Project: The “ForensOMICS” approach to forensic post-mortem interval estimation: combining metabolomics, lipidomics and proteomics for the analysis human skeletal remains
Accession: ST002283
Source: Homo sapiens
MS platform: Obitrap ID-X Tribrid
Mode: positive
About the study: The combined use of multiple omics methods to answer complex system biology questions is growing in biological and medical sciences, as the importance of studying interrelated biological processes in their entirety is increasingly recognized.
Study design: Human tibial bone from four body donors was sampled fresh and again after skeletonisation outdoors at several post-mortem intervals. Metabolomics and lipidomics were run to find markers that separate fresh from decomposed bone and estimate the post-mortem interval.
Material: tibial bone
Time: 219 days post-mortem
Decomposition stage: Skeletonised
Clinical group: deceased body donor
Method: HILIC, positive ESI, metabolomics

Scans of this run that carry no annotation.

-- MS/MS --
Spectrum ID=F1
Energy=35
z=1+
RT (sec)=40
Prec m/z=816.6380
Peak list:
	89.0593 95
	112.8444 49
	115.1118 57
	127.9226 57
	131.1386 62
	133.0852 97
	137.0327 74
	172.0946 70
	196.0104 79
	269.9144 90
	291.2337 83
	303.1481 83
	304.3627 100
	367.2907 97
	428.0368 90
	428.0709 83
	495.9613 91
	598.6530 94
	612.3696 87

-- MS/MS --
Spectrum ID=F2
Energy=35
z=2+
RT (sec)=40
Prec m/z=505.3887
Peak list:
	101.9177 9
	102.0669 9
	102.1858 9
	108.9528 9
	116.3767 11
	117.1975 10
	123.1595 10
	124.0803 10
	125.8392 11
	133.0854 100
	155.0982 13
	173.4563 87
	173.4661 85
	177.1113 38
	186.1162 15
	193.9959 12
	196.0511 14
	199.1245 33
	221.1377 40
	362.2221 22
	363.2249 20
	393.9429 14
	402.7116 14
	547.3297 21
	564.3596 14
	613.2690 19

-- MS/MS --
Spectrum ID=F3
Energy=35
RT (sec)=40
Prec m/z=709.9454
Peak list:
	87.0442 30
	89.0598 100
	98.1201 11
	133.0863 54
	165.8855 8
	177.1122 21
	185.1203 8
	221.1380 16
	265.1665 11
	384.2093 10
	496.2713 12
	507.2325 10
	552.3339 15

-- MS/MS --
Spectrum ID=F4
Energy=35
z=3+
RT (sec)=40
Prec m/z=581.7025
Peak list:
	153.6747 36
	160.5515 33
	160.8913 25
	163.1740 27
	170.9900 31
	173.4590 59
	177.1115 100
	221.1377 36
	309.1903 32
	625.9069 35
	1553.1821 39
	1699.5848 39

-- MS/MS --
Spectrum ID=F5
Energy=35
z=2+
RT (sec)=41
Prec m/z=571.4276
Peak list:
	109.9721 9
	116.9237 9
	125.9305 9
	126.6023 9
	126.7224 10
	129.9725 12
	131.0697 19
	133.0853 100
	151.6049 11
	157.6290 12
	173.4571 22
	173.4657 28
	177.1114 48
	199.1243 14
	221.1374 34
	221.6390 13
	243.1503 17
	265.1642 14
	265.2794 15
	329.3660 14
	341.2222 15
	341.3409 20
	428.2600 16
	428.7632 26
	563.4161 21
	563.9161 16
	780.1525 16
	1071.1196 19

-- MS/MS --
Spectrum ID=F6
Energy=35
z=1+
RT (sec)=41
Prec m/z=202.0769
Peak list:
	65.0346 3
	73.9596 3
	95.8636 4
	104.0498 3
	128.1050 4
	166.8709 3
	196.8333 3
	197.1744 3
	202.0770 100

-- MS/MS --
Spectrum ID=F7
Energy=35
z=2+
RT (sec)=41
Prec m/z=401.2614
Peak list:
	89.0592 20
	99.4119 6
	102.7315 6
	107.4834 7
	107.7803 7
	114.6791 7
	115.1168 7
	116.1893 7
	118.5136 6
	133.0852 21
	133.9745 7
	150.4472 11
	151.4448 8
	155.7056 8
	157.6036 9
	158.6174 8
	173.4589 100
	177.1112 20
	178.1620 10
	189.5617 9
	207.4430 9
	237.1927 9
	329.2088 12
	474.6750 10
	522.3633 12
	649.0323 11
	673.6891 12
	726.4852 12

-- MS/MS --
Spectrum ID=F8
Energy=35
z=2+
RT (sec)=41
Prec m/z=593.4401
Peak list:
	110.0116 17
	127.6622 20
	133.0853 100
	147.3403 31
	147.3493 25
	147.3591 44
	147.3684 40
	147.3776 34
	147.3957 18
	160.0553 20
	165.1228 22
	173.4597 40
	177.1115 43
	189.3872 21
	199.6261 23
	319.7813 24
	370.0769 23
	451.2788 28
	574.3976 32
	727.3989 33
	1034.8484 28

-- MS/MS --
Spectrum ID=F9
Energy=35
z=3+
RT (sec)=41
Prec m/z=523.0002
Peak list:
	133.0852 57
	133.2186 9
	136.2337 9
	153.4187 9
	164.7071 10
	173.4593 100
	177.1113 24
	199.3866 10
	201.3032 10
	214.3257 12
	221.1373 22
	385.8929 12
	390.2073 13
	419.3416 13
	605.6660 13

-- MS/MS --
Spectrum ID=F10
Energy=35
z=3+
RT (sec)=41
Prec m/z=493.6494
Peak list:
	127.8775 18
	133.0853 100
	135.5890 16
	145.1488 17
	155.1982 20
	156.8579 19
	161.9538 16
	167.6206 15
	172.8202 16
	173.4554 53
	173.4648 100
	177.1113 42
	177.4261 21
	199.0152 20
	199.1249 22
	245.8131 22
	265.1642 27
	305.9726 22
	326.0789 26
	477.4131 34
	516.2351 23
	537.3362 25
	1005.2424 28
	1134.1609 25

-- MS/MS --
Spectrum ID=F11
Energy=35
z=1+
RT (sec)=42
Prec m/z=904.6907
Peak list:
	94.0449 29
	95.9701 34
	97.0569 28
	99.0716 36
	103.9886 34
	121.8966 43
	133.0854 100
	177.1115 67
	237.2923 56
	316.6695 64
	547.4869 74
	588.1868 72
	795.7020 80
	882.4694 67
	888.6703 88

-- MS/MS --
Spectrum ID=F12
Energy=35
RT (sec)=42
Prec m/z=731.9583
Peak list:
	87.0441 21
	89.0599 100
	109.1340 13
	133.0864 53
	173.8389 15
	177.1122 18
	209.1407 14
	275.9680 14
	356.0316 16
	368.0669 14
	372.2678 15
	484.0215 16
	669.5505 14
	679.2902 15

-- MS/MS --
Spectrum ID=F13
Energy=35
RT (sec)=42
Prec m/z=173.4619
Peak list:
	50.9651 100
	67.8944 79
	96.8892 90
	117.1321 83

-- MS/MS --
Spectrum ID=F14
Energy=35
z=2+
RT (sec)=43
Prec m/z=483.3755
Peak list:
	99.3077 5
	113.0031 6
	115.4114 7
	117.0915 7
	119.6793 7
	121.8516 7
	123.5537 7
	127.8695 8
	132.2600 9
	133.0853 39
	133.1780 7
	134.5666 9
	146.5997 8
	147.6519 9
	170.0938 9
	173.4603 100
	173.4682 21
	177.1115 19
	221.1362 10
	246.1839 10
	283.1735 15
	337.2601 11
	340.2080 13
	436.2588 12
	533.3741 11
	622.5903 10

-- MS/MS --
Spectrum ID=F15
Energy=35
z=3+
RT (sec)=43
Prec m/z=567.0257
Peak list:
	141.8600 9
	149.0500 10
	151.3797 9
	173.4582 100
	173.4672 17
	177.1112 34
	184.6426 11
	199.1244 11
	254.3185 11
	269.0303 15
	269.2253 12
	362.5281 11
	368.9834 13
	531.5869 13
	714.9648 13
	734.9439 13
	786.4709 14
	901.5553 14
	1489.8358 13

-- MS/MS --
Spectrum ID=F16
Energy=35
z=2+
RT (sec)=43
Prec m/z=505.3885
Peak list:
	133.0852 63
	138.8345 7
	140.8589 7
	149.5332 8
	154.5410 8
	158.7046 7
	173.4593 100
	177.1116 29
	184.8194 8
	199.1245 19
	199.6268 9
	209.7294 8
	221.1370 9
	225.8235 9
	323.6520 9
	327.5516 8
	362.2220 27
	362.7251 16
	428.2332 10
	459.2797 16
	501.2805 9
	547.3323 10
	590.3058 10
	591.3589 14
	690.9578 12
	771.1859 10
	937.8555 10
	950.8560 11

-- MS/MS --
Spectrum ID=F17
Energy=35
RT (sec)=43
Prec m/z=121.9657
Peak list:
	59.9700 72
	69.8796 86
	93.0697 100
	94.0646 94

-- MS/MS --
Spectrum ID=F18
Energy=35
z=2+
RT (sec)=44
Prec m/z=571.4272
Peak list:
	111.1166 10
	112.3654 9
	117.0900 8
	118.6036 7
	119.1950 8
	128.9625 8
	131.0697 12
	133.0852 100
	134.0889 10
	134.5249 9
	169.5182 11
	173.4545 16
	173.4635 94
	177.1114 50
	177.3229 11
	178.1155 17
	221.1376 17
	286.1892 12
	367.6569 11
	428.7626 16
	523.6230 14
	563.4167 17
	610.9071 12
	626.1733 12
	778.3433 15
	852.8445 15
	861.6646 18
	993.7272 14

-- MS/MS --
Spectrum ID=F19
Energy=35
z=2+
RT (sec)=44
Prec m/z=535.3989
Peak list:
	102.0852 6
	107.2662 8
	114.2179 6
	121.2916 7
	129.0614 7
	130.2751 8
	131.0520 8
	133.0851 31
	134.4150 7
	136.6822 7
	149.7585 8
	151.8535 9
	173.4591 100
	177.1115 13
	177.4916 9
	196.6836 8
	237.0338 11
	405.3979 10
	429.3978 13

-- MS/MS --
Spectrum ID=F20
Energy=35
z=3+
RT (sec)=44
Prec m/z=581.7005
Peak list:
	147.8078 24
	151.9069 26
	173.4634 100
	177.1116 60
	221.1371 54
	299.8017 28
	360.6639 34
	390.5153 30
	398.2450 38
	1267.1505 37
	1389.4182 39
	1409.2623 38

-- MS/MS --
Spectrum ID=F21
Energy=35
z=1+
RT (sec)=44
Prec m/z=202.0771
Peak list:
	100.0417 3
	117.8964 3
	175.8251 3
	202.0769 100

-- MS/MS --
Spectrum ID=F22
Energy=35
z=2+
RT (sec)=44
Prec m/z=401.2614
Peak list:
	89.0592 20
	97.3960 6
	107.5982 7
	133.0853 24
	144.9331 9
	150.0102 9
	162.1664 9
	168.6678 10
	173.4595 100
	173.4684 22
	178.8963 10
	196.2858 10
	197.3128 10
	238.8090 11
	288.6426 11
	331.6332 13
	403.6078 13
	449.0829 11
	468.1736 11
	534.3644 12
	739.2521 12

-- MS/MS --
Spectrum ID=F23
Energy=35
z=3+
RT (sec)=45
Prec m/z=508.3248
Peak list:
	133.0852 90
	173.4638 28
	176.4866 14
	177.1114 40
	195.5845 14
	199.1237 17
	200.1382 14
	217.1900 13
	219.3417 13
	221.1372 27
	228.2189 13
	251.6607 15
	279.9187 15
	491.4292 100
	526.7731 17

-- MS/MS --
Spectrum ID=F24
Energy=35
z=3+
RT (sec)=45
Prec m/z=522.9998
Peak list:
	133.0852 60
	154.5216 11
	173.4585 100
	173.4674 17
	177.1112 43
	209.5780 10
	221.1369 20
	225.9759 11
	246.1201 11
	261.8232 12
	310.0038 12
	323.1851 12
	334.3278 12
	387.3534 15
	520.0991 12
	636.8705 16
	678.1866 13
	886.2033 13
	1080.0707 17
	1391.8430 12
	1485.2402 13

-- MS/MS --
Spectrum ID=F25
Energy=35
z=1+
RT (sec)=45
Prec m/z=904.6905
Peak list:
	98.9806 43
	102.9809 38
	108.0921 43
	129.1215 46
	133.0855 72
	136.8936 54
	160.8005 53
	222.2507 65
	302.3222 70
	337.1054 66
	338.6867 72
	341.3417 63
	567.2145 77
	585.3433 87
	888.6682 100

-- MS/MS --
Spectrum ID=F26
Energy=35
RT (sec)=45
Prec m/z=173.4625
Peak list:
	59.0754 70
	106.8954 100
	127.9388 73
	130.1555 75
	136.9735 76

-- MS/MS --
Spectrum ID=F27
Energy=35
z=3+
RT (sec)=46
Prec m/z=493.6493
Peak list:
	131.0223 11
	133.0852 63
	155.0981 16
	173.4553 34
	173.4641 100
	177.1114 19
	199.1241 21
	204.6090 16
	409.7894 16
	477.4128 19
	541.1030 14
	574.3697 19
	707.7244 19
	765.6988 16
	915.7732 17
	1288.7172 15

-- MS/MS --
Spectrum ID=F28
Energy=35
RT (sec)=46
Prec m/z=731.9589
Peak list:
	87.0442 39
	89.0598 100
	133.0864 79
	138.0365 25
	344.1352 21
	600.7022 19
	675.7410 23
	722.8380 22

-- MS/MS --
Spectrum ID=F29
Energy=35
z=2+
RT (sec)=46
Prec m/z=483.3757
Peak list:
	99.5220 13
	107.9930 15
	108.1977 18
	122.5250 15
	125.4594 16
	127.8054 19
	133.0853 60
	160.0216 20
	169.1584 24
	173.4560 100
	173.4664 87
	227.7126 22
	268.9506 23
	283.1742 25
	284.1776 22
	357.7917 28
	404.9663 28
	426.9971 26
	639.7491 27

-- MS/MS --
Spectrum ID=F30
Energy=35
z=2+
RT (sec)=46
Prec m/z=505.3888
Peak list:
	111.7153 18
	116.1884 21
	126.3028 19
	127.0616 19
	133.0853 95
	150.6268 23
	152.3149 22
	169.1426 26
	173.4577 100
	173.4670 47
	177.1114 28
	222.1443 25
	232.1141 26
	236.1971 27
	309.2079 25
	322.4213 26
	516.4055 31
	521.2784 31
	538.9651 32
	562.4003 30
	580.6167 26
	1003.4479 39

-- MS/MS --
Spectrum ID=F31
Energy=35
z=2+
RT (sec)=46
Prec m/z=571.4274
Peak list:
	117.0904 12
	118.4217 7
	123.0179 7
	127.4178 7
	133.0855 67
	140.5854 10
	169.4622 9
	173.4586 100
	177.1119 40
	186.2381 11
	221.1377 12
	344.2548 9
	428.2618 11
	471.1855 10
	482.7810 10
	563.4108 14
	739.6000 10
	764.2772 9
	805.6253 10

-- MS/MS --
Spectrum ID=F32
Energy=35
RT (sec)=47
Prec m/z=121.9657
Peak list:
	75.0886 74
	83.9083 79
	94.0647 100
	107.0724 82
	114.9639 71

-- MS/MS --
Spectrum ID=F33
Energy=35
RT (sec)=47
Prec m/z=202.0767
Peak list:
	65.0912 3
	74.0606 4
	78.0043 3
	90.9136 3
	127.9954 3
	189.9821 4
	202.0770 100

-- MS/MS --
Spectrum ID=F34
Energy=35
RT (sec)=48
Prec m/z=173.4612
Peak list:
	50.9256 72
	60.0891 100
	72.9010 80

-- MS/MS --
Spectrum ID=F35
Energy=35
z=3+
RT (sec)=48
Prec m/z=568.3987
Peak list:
	162.1892 9
	162.7733 9
	170.9407 8
	173.4609 100
	177.1109 14
	201.4904 9
	221.1373 11
	229.1412 9
	277.4594 10
	303.4887 9
	333.0280 10
	422.4359 9
	502.9554 10
	551.4492 39
	798.3613 11
	915.5421 11
	1045.4573 10
	1243.2006 12
	1421.5154 12
	1444.1707 12
	1535.9152 11

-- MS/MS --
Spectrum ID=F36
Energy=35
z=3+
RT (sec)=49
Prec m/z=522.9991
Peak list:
	133.0852 100
	133.7469 15
	144.9691 15
	147.3037 17
	147.3282 18
	147.3359 19
	147.3460 26
	147.3540 38
	147.3631 41
	147.3707 22
	152.9787 17
	173.4600 43
	177.1113 69
	183.7449 19
	187.5492 21
	188.3422 18
	221.1375 53
	243.1510 41
	275.0187 19
	313.2941 20
	434.5292 20
	461.0139 19
	468.4818 23
	538.8903 29
	848.2688 21
	1227.4316 20
	1348.1307 24
	1478.3943 25

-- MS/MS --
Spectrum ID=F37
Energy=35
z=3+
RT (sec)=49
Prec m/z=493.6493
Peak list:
	133.0851 50
	134.7968 9
	145.1718 11
	163.7976 11
	169.9325 11
	173.4548 21
	173.4637 100
	177.1114 23
	183.5834 11
	213.9439 14
	216.5438 11
	221.1380 18
	234.0027 12
	242.1435 11
	285.6343 14
	486.1603 13
	488.8130 15
	498.1071 14
	801.6465 15
	885.2195 13

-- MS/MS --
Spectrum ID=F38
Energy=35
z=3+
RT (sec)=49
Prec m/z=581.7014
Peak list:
	153.2377 9
	165.3134 11
	173.4603 100
	175.9228 9
	176.4097 11
	177.1113 15
	186.5909 10
	191.8154 9
	195.2658 9
	195.3884 9
	204.6312 8
	206.9929 8
	253.3833 10
	269.8271 11
	345.5853 13
	885.2796 12
	893.3355 11
	971.3378 11
	1059.4730 11
	1313.5793 12
	1592.3992 13

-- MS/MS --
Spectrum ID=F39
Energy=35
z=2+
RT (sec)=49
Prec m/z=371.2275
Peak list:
	84.2919 5
	89.0592 16
	96.8888 6
	102.7821 7
	111.9636 7
	113.4723 8
	116.2618 7
	122.9578 8
	133.0854 10
	153.8977 10
	158.0400 9
	160.9089 8
	173.4622 100
	183.1008 9
	208.6090 10
	228.1304 18
	268.2628 17
	417.3141 11
	569.5256 14
	600.5300 13
	607.9429 12

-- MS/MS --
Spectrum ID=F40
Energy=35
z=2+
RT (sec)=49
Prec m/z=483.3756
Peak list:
	107.3033 6
	108.9003 6
	115.1343 6
	124.0226 6
	125.3038 6
	129.5027 7
	133.0852 21
	134.7246 8
	135.6626 7
	139.6347 7
	140.2533 6
	143.0733 6
	149.2134 7
	154.8695 8
	161.3470 6
	173.4636 100
	177.1112 12
	183.9108 7
	184.2955 8
	199.1243 10
	206.9030 10
	237.8487 8
	246.2742 8
	283.1753 16
	284.1766 13
	357.2540 8
	489.5738 11
	503.3059 12

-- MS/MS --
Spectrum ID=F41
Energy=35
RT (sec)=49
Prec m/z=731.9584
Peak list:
	87.0440 26
	89.0599 100
	133.0864 74
	177.1123 32
	184.7776 13
	221.1388 15
	291.3484 13
	295.3655 15
	447.9008 14
	531.4564 14
	606.0669 14

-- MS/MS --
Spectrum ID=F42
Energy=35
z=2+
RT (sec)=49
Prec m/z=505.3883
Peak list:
	102.8681 6
	121.3449 8
	121.6944 8
	125.1477 10
	133.0852 100
	139.4372 9
	143.5322 10
	153.1635 10
	155.0980 12
	173.4576 94
	173.4667 31
	177.1112 62
	196.8760 11
	199.1247 16
	221.1376 31
	269.7845 12
	324.4298 15
	330.0024 12
	362.2214 34
	390.7625 12
	399.9114 12
	507.3612 11
	635.3798 17

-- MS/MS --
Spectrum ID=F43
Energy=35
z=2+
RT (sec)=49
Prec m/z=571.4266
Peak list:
	110.1938 6
	110.4719 6
	111.7548 7
	121.6185 6
	123.3681 7
	125.1604 7
	133.0852 77
	134.0888 10
	136.3779 8
	154.6151 9
	161.4193 9
	173.4625 100
	177.1113 38
	194.3839 10
	199.1254 15
	221.1373 26
	250.9814 9
	439.6289 11
	547.3267 12
	563.4160 18
	563.9164 11
	741.4643 13
	785.4954 11

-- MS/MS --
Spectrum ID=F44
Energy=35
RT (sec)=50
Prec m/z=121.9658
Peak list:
	87.9680 73
	94.0649 100

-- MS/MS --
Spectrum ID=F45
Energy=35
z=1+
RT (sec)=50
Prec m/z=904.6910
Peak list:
	94.0909 30
	97.9474 27
	113.9352 36
	114.8762 42
	133.0850 100
	146.1745 46
	224.1992 48
	515.4062 60
	717.4549 57
	770.6684 58
	785.9700 62
	888.6682 76

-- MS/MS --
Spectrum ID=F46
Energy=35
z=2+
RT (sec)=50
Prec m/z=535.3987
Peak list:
	104.3212 17
	111.0356 14
	117.9786 14
	125.0245 15
	133.0854 100
	133.6804 15
	134.0887 16
	139.7912 18
	147.0878 18
	147.3409 29
	147.3482 30
	147.3594 35
	147.3687 26
	147.3782 20
	153.8687 18
	173.4622 41
	177.1112 26
	184.7777 24
	188.9881 27
	202.9820 19
	211.1914 20
	222.2628 24
	267.3559 27
	310.2105 25
	365.9468 23
	527.3828 33
	599.7242 22
	937.8777 24

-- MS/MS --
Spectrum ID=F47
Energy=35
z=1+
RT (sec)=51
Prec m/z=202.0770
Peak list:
	52.6497 3
	53.3640 3
	71.8780 3
	81.8577 3
	83.1832 3
	83.3895 3
	92.3787 3
	92.4480 3
	173.4602 14
	202.0768 100

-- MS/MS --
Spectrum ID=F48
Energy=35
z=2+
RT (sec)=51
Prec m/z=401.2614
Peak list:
	87.7978 5
	89.0594 22
	93.7071 5
	95.2224 7
	95.4553 6
	95.6777 6
	98.1947 7
	108.9316 8
	111.0342 7
	114.4202 7
	127.9600 9
	129.0143 7
	130.2997 9
	133.0851 11
	134.3107 8
	135.8962 9
	145.7233 8
	150.0073 9
	155.1491 8
	172.2309 10
	173.4579 100
	173.4670 27
	174.6604 10
	177.1115 14
	287.7998 11
	306.6995 12
	473.3001 11
	559.3289 12

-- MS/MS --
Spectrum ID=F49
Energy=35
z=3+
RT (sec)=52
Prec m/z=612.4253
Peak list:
	147.3372 40
	147.3444 63
	147.3526 67
	147.3623 61
	147.3703 56
	147.3790 38
	159.5618 38
	173.4596 79
	236.7032 34
	281.5972 38
	409.7208 47
	442.2101 43
	489.6940 43
	595.4772 100
	895.4583 42
	1611.5676 46

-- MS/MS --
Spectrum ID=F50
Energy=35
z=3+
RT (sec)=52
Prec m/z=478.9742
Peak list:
	133.0852 37
	162.7303 9
	173.4536 15
	173.4612 100
	177.1114 13
	183.6953 9
	198.6878 11
	199.1252 11
	259.1478 10
	266.6944 9
	273.1689 10
	315.8202 12
	320.2748 10
	339.6385 10
	353.9608 11
	356.8261 10
	368.7284 11
	501.1416 12
	709.8795 11
	949.5006 11
	1249.4426 11

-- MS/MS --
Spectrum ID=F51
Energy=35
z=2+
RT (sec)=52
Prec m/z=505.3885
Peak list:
	121.7820 9
	127.5605 9
	131.0695 14
	132.4534 10
	133.0853 100
	155.0985 16
	156.3146 9
	162.4560 10
	173.4558 50
	173.4653 63
	177.1113 36
	188.0589 11
	194.2669 11
	199.1249 22
	220.6589 10
	221.1365 16
	226.2623 10
	248.9181 14
	310.0595 12
	341.3411 15
	362.2217 36
	362.7238 17
	395.2043 12
	527.5302 12
	547.3275 16
	568.0904 13
	652.4152 14
	986.3481 14
